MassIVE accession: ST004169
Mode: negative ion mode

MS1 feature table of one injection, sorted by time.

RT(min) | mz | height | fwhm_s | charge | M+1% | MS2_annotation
0.22 | 124.998 | 7.5e7 | 28 | - | - |
1.00 | 109.003 | 5.4e6 | 19 | - | - |
1.13 | 109.003 | 5.0e6 | 8 | - | - |
1.43 | 166.053 | 6.3e6 | 49 | - | - |
1.53 | 865.499 | 6.0e6 | 11 | 1 | 55 |
1.56 | 473.280 | 3.0e6 | 11 | 1 | 33 |
1.56 | 461.247 | 2.6e6 | 13 | 2 | 73 |
1.56 | 817.498 | 2.0e6 | 11 | 1 | 49 |
1.59 | 265.147 | 1.5e7 | 9 | 1 | 12 | C12H26O4S [M-H]-
1.59 | 311.167 | 8.1e6 | 11 | 1 | 18 |
1.59 | 325.183 | 7.8e6 | 9 | - | - |
1.59 | 465.302 | 6.5e6 | 11 | 1 | 35 |
1.59 | 339.198 | 5.1e6 | 9 | - | - |
1.59 | 397.331 | 3.4e6 | 9 | - | - |
1.62 | 281.247 | 1.9e8 | 10 | 1 | 19 |
1.62 | 283.263 | 1.2e8 | 10 | 1 | 18 |
1.62 | 327.232 | 9.2e7 | 11 | 1 | 22 |
1.62 | 303.232 | 4.1e7 | 9 | 1 | 23 |
1.62 | 301.216 | 1.2e7 | 9 | 1 | 19 |
1.62 | 885.546 | 1.0e7 | 14 | 1 | 56 |
1.62 | 305.247 | 9.5e6 | 9 | 1 | 24 |
1.62 | 329.247 | 6.9e6 | 11 | 1 | 29 |
1.62 | 309.279 | 6.1e6 | 9 | 1 | 25 |
1.62 | 834.524 | 4.5e6 | 14 | 1 | 50 |
1.62 | 307.263 | 4.0e6 | 10 | 1 | 26 |
1.62 | 355.284 | 3.8e6 | 12 | - | - |
1.62 | 381.336 | 3.1e6 | 11 | - | - |
1.62 | 297.152 | 3.0e6 | 9 | - | - |
1.62 | 806.494 | 2.6e6 | 12 | 1 | 40 |
1.62 | 311.294 | 2.5e6 | 12 | - | - |
1.62 | 395.315 | 1.9e6 | 9 | - | - |
1.62 | 883.530 | 1.9e6 | 11 | 1 | 68 |
1.65 | 255.232 | 3.9e8 | 10 | 1 | 18 |
1.65 | 279.232 | 1.9e8 | 10 | 1 | 18 |
1.65 | 253.216 | 3.9e7 | 9 | 1 | 18 |
1.65 | 297.242 | 2.2e7 | 9 | 1 | 17 |
1.65 | 277.216 | 1.5e7 | 10 | 1 | 19 |
1.65 | 241.216 | 1.0e7 | 9 | - | - |
1.65 | 313.237 | 7.6e6 | 10 | 1 | 18 |
1.65 | 269.248 | 6.5e6 | 10 | 1 | 18 |
1.65 | 295.226 | 6.2e6 | 9 | 1 | 23 |
1.65 | 339.289 | 6.1e6 | 9 | 1 | 22 |
1.65 | 857.515 | 5.3e6 | 12 | 1 | 52 |
1.65 | 325.237 | 5.2e6 | 10 | - | - |
1.65 | 299.258 | 4.9e6 | 10 | 1 | 23 |
1.65 | 383.278 | 4.7e6 | 12 | 1 | 27 |
1.65 | 399.273 | 2.9e6 | 10 | - | - |
1.65 | 367.284 | 2.8e6 | 10 | - | - |
1.65 | 425.325 | 2.7e6 | 12 | 1 | 37 |
1.65 | 353.268 | 2.7e6 | 10 | - | - |
1.65 | 355.247 | 2.6e6 | 9 | - | - |
1.65 | 311.258 | 2.5e6 | 10 | - | - |
1.65 | 833.514 | 2.5e6 | 12 | - | - |
1.65 | 283.227 | 2.4e6 | 9 | - | - |
1.65 | 369.263 | 2.4e6 | 12 | - | - |
1.65 | 335.058 | 2.2e6 | 7 | - | - |
1.65 | 267.232 | 2.1e6 | 10 | - | - |
1.65 | 205.169 | 2.1e6 | 9 | - | - |
1.65 | 425.289 | 2.1e6 | 10 | - | - |
1.65 | 353.232 | 2.0e6 | 10 | - | - |
1.65 | 381.263 | 1.9e6 | 10 | - | - |
1.65 | 251.200 | 1.8e6 | 7 | - | - |
1.68 | 374.243 | 2.8e8 | 10 | 1 | 22 |
1.68 | 269.211 | 1.5e7 | 10 | 1 | 15 | C16H29O3-
1.68 | 436.243 | 1.4e7 | 10 | 1 | 24 |
1.68 | 271.190 | 1.2e7 | 10 | 1 | 16 |
1.68 | 227.200 | 1.2e7 | 10 | 1 | 16 |
1.68 | 341.232 | 7.6e6 | 10 | 1 | 22 |
1.68 | 271.227 | 7.4e6 | 10 | - | - |
1.68 | 311.221 | 6.9e6 | 10 | 1 | 15 |
1.68 | 213.185 | 5.9e6 | 8 | - | - |
1.68 | 285.206 | 5.1e6 | 12 | - | - |
1.68 | 327.217 | 4.1e6 | 12 | - | - |
1.68 | 225.185 | 3.6e6 | 10 | - | - |
1.68 | 297.206 | 3.6e6 | 10 | - | - |
1.68 | 339.216 | 3.2e6 | 10 | - | - |
1.68 | 383.242 | 3.1e6 | 10 | - | - |
1.68 | 749.493 | 3.0e6 | 7 | 1 | 56 |
1.68 | 367.247 | 3.0e6 | 10 | - | - |
1.68 | 435.259 | 2.8e6 | 10 | - | - |
1.68 | 369.299 | 2.8e6 | 15 | 1 | 32 |
1.68 | 295.081 | 2.5e6 | 7 | - | - |
1.68 | 397.258 | 2.4e6 | 12 | - | - |
1.68 | 395.205 | 2.3e6 | 12 | - | - |
1.68 | 371.242 | 2.3e6 | 8 | - | - |
1.68 | 185.993 | 2.3e6 | 10 | - | - |
1.68 | 413.253 | 2.0e6 | 15 | - | - |
1.68 | 420.248 | 1.9e6 | 8 | - | - |
1.68 | 267.195 | 1.9e6 | 8 | - | - |
1.68 | 293.175 | 1.9e6 | 12 | - | - |
1.71 | 255.196 | 2.9e7 | 10 | 1 | 16 |
1.71 | 205.158 | 1.2e7 | 8 | 1 | 16 |
1.71 | 199.169 | 1.2e7 | 10 | 1 | 14 |
1.71 | 283.190 | 1.1e7 | 10 | 1 | 16 |
1.71 | 236.095 | 6.7e6 | 7 | - | - |
1.71 | 185.153 | 4.8e6 | 10 | - | - |
1.71 | 241.180 | 4.8e6 | 10 | - | - |
1.71 | 325.201 | 4.7e6 | 10 | - | - |
1.71 | 253.180 | 4.3e6 | 10 | - | - |
1.71 | 355.211 | 4.1e6 | 12 | - | - |
1.71 | 357.227 | 3.8e6 | 12 | - | - |
1.71 | 413.216 | 3.6e6 | 13 | - | - |
1.71 | 184.145 | 3.3e6 | 7 | - | - |
1.71 | 248.079 | 3.2e6 | 10 | - | - |
1.71 | 249.148 | 3.2e6 | 10 | - | - |
1.71 | 353.195 | 3.0e6 | 12 | - | - |
1.71 | 197.153 | 2.9e6 | 8 | - | - |
1.71 | 397.221 | 2.9e6 | 12 | - | - |
1.71 | 399.237 | 2.8e6 | 12 | - | - |
1.71 | 385.294 | 2.6e6 | 10 | - | - |
1.71 | 411.201 | 2.6e6 | 12 | - | - |
1.71 | 257.211 | 2.4e6 | 12 | - | - |
1.71 | 381.190 | 2.3e6 | 10 | - | - |
1.71 | 397.185 | 2.3e6 | 13 | - | - |
1.71 | 234.149 | 2.1e6 | 8 | - | - |
1.71 | 427.232 | 2.1e6 | 15 | - | - |
1.71 | 427.195 | 2.1e6 | 13 | - | - |
1.71 | 323.185 | 2.1e6 | 13 | - | - |
1.71 | 281.175 | 2.1e6 | 12 | - | - |
1.71 | 369.226 | 2.0e6 | 10 | - | - |
1.71 | 413.180 | 2.0e6 | 13 | - | - |
1.71 | 239.164 | 1.9e6 | 12 | - | - |
1.71 | 411.237 | 1.9e6 | 12 | - | - |
1.71 | 381.226 | 1.8e6 | 12 | - | - |
1.73 | 227.164 | 1.2e7 | 10 | 1 | 11 | C13H23O3-
1.73 | 297.169 | 6.5e6 | 13 | 1 | 14 |
1.73 | 357.190 | 6.3e6 | 15 | 1 | 24 |
1.73 | 269.175 | 6.0e6 | 12 | 1 | 17 |
1.73 | 355.175 | 5.7e6 | 13 | 1 | 20 |
1.73 | 524.296 | 5.3e6 | 12 | 1 | 25 |
1.73 | 341.195 | 5.2e6 | 13 | 1 | 21 |
1.73 | 369.190 | 5.2e6 | 12 | 1 | 19 |
1.73 | 339.180 | 4.5e6 | 12 | 1 | 21 |
1.73 | 313.201 | 4.5e6 | 12 | - | - |
1.73 | 327.180 | 4.4e6 | 13 | - | - |
1.73 | 287.185 | 3.2e6 | 11 | - | - |
1.73 | 383.206 | 3.1e6 | 13 | - | - |
1.73 | 399.201 | 3.0e6 | 13 | - | - |
1.73 | 311.185 | 2.9e6 | 10 | - | - |
1.73 | 385.221 | 2.7e6 | 12 | - | - |
1.73 | 329.196 | 2.7e6 | 17 | - | - |
1.73 | 183.138 | 2.6e6 | 10 | - | - |
1.73 | 367.174 | 2.5e6 | 12 | - | - |
1.73 | 343.211 | 2.4e6 | 17 | - | - |
1.73 | 568.265 | 2.3e6 | 8 | - | - |
1.73 | 383.170 | 2.3e6 | 12 | - | - |
1.73 | 415.232 | 2.2e6 | 13 | - | - |
1.73 | 267.159 | 2.2e6 | 11 | - | - |
1.73 | 443.227 | 1.8e6 | 12 | - | - |
1.73 | 337.164 | 1.8e6 | 12 | - | - |
1.76 | 619.286 | 1.8e7 | 10 | 1 | 31 | LPI 20:4, C29H49O12P [M-H]-
1.76 | 599.317 | 1.5e7 | 10 | 1 | 32 | LPI 18:0, C27H53O12P [M-H]-
1.76 | 299.185 | 1.3e7 | 11 | 1 | 16 |
1.76 | 171.137 | 1.2e7 | 10 | 1 | 13 |
1.76 | 313.164 | 1.1e7 | 13 | 1 | 18 |
1.76 | 243.159 | 7.0e6 | 10 | - | - |
1.76 | 524.275 | 6.6e6 | 10 | 1 | 27 |
1.76 | 187.133 | 5.3e6 | 8 | - | - |
1.76 | 371.206 | 4.7e6 | 12 | 1 | 29 |
1.76 | 295.154 | 4.1e6 | 11 | - | - |
1.76 | 357.154 | 4.0e6 | 18 | - | - |
1.76 | 595.286 | 3.9e6 | 10 | 1 | 40 |
1.76 | 339.143 | 3.5e6 | 17 | - | - |
1.76 | 353.159 | 3.0e6 | 13 | - | - |
1.76 | 225.148 | 2.7e6 | 12 | - | - |
1.76 | 369.154 | 2.5e6 | 15 | - | - |
1.76 | 621.301 | 2.5e6 | 10 | - | - |
1.76 | 309.169 | 2.3e6 | 12 | - | - |
1.76 | 429.211 | 2.2e6 | 15 | - | - |
1.76 | 341.268 | 2.1e6 | 10 | - | - |
1.76 | 415.195 | 1.8e6 | 15 | - | - |
1.76 | 359.206 | 1.8e6 | 15 | - | - |
1.79 | 213.148 | 6.9e7 | 8 | 1 | 12 |
1.79 | 157.122 | 4.2e7 | 8 | 1 | 8 |
1.79 | 229.143 | 2.4e7 | 8 | 1 | 11 |
1.79 | 255.123 | 2.1e7 | 17 | 1 | 13 |
1.79 | 299.149 | 1.6e7 | 15 | 1 | 16 |
1.79 | 480.307 | 1.3e7 | 12 | 1 | 26 |
1.79 | 283.154 | 1.1e7 | 12 | 1 | 13 |
1.79 | 512.266 | 9.1e6 | 12 | 1 | 35 |
1.79 | 498.287 | 8.9e6 | 8 | 1 | 29 |
1.79 | 269.138 | 7.9e6 | 17 | 1 | 15 |
1.79 | 315.180 | 7.9e6 | 17 | 1 | 20 |
1.79 | 311.149 | 6.8e6 | 11 | 1 | 18 |
1.79 | 327.144 | 6.2e6 | 18 | - | - |
1.79 | 255.159 | 5.9e6 | 10 | 1 | 11 |
1.79 | 285.170 | 5.3e6 | 15 | 1 | 19 |
1.79 | 478.292 | 5.3e6 | 12 | 1 | 32 |
1.79 | 343.174 | 5.2e6 | 17 | 1 | 16 |
1.79 | 341.159 | 5.2e6 | 15 | - | - |
1.79 | 301.164 | 5.1e6 | 20 | - | - |
1.79 | 500.276 | 5.1e6 | 10 | - | - |
1.79 | 371.169 | 5.0e6 | 17 | 1 | 19 |
1.79 | 325.164 | 4.5e6 | 13 | - | - |
1.79 | 373.185 | 4.3e6 | 18 | 1 | 22 |
1.79 | 571.286 | 4.1e6 | 10 | 1 | 30 |
1.79 | 385.185 | 4.0e6 | 17 | - | - |
1.79 | 253.143 | 4.0e6 | 13 | - | - |
1.79 | 387.201 | 3.6e6 | 18 | - | - |
1.79 | 249.112 | 3.0e6 | 8 | - | - |
